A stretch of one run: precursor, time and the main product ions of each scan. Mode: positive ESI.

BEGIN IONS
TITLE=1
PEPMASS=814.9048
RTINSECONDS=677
184.122 100
185.129 16
339.387 13
510.706 24
539.746 21
616.771 27
617.785 16
634.788 17
635.798 15
796.885 18
END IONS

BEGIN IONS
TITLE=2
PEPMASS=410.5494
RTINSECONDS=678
109.131 100
125.103 84
140.179 75
150.176 93
158.196 81
161.168 75
186.232 84
203.238 78
343.315 72
392.322 93
END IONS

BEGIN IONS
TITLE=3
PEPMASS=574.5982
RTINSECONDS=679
138.122 13
160.101 10
221.124 11
321.286 12
326.351 14
445.458 10
571.707 14
572.615 11
572.659 20
574.601 100
END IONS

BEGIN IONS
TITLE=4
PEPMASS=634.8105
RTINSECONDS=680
125.086 9
250.285 8
252.303 12
264.304 100
265.308 20
282.318 31
368.434 9
600.695 7
632.688 10
634.810 21
END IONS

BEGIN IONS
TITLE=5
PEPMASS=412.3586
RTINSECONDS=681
131.089 9
132.103 8
159.158 8
160.099 8
161.084 9
165.084 8
173.175 10
396.422 8
410.435 19
412.358 100
END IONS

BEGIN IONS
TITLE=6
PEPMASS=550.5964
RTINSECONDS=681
252.269 17
254.285 18
256.259 12
264.269 100
265.273 22
282.278 25
282.314 42
283.321 12
492.550 20
532.544 14
END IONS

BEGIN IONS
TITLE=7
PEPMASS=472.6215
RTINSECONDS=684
118.085 33
123.148 29
139.113 32
153.134 31
221.206 28
298.079 29
469.655 73
469.686 100
470.538 29
470.670 33
END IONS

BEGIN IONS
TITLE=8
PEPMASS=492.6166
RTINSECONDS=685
97.115 30
242.276 25
254.318 100
258.306 26
270.306 39
296.336 27
322.276 25
391.432 28
455.354 27
478.576 25
END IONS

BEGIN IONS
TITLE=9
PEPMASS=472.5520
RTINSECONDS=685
116.087 12
184.104 11
227.288 10
263.161 12
298.360 12
312.347 10
345.321 12
363.440 11
470.574 17
472.552 100
END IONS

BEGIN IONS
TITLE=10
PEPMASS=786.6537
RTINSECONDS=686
98.993 5
124.094 13
184.084 100
185.089 6
466.565 9
510.590 31
511.597 12
522.663 6
538.619 5
786.648 5
END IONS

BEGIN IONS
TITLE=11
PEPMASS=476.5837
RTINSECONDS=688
95.068 73
121.129 77
133.134 68
151.179 68
185.145 69
253.290 74
281.325 63
377.453 71
380.200 73
387.386 100
END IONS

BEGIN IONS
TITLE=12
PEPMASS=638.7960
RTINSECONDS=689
283.349 50
337.372 74
339.394 100
340.382 41
510.706 43
601.692 67
602.764 53
618.823 42
635.772 39
635.909 49
END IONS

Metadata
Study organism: Pseudomonas aeruginosa group
MS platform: maXis
Setting: pH 6.5
Material: sputum culture in artificial CF medium
Title: WinCF pH Experiments
Accession: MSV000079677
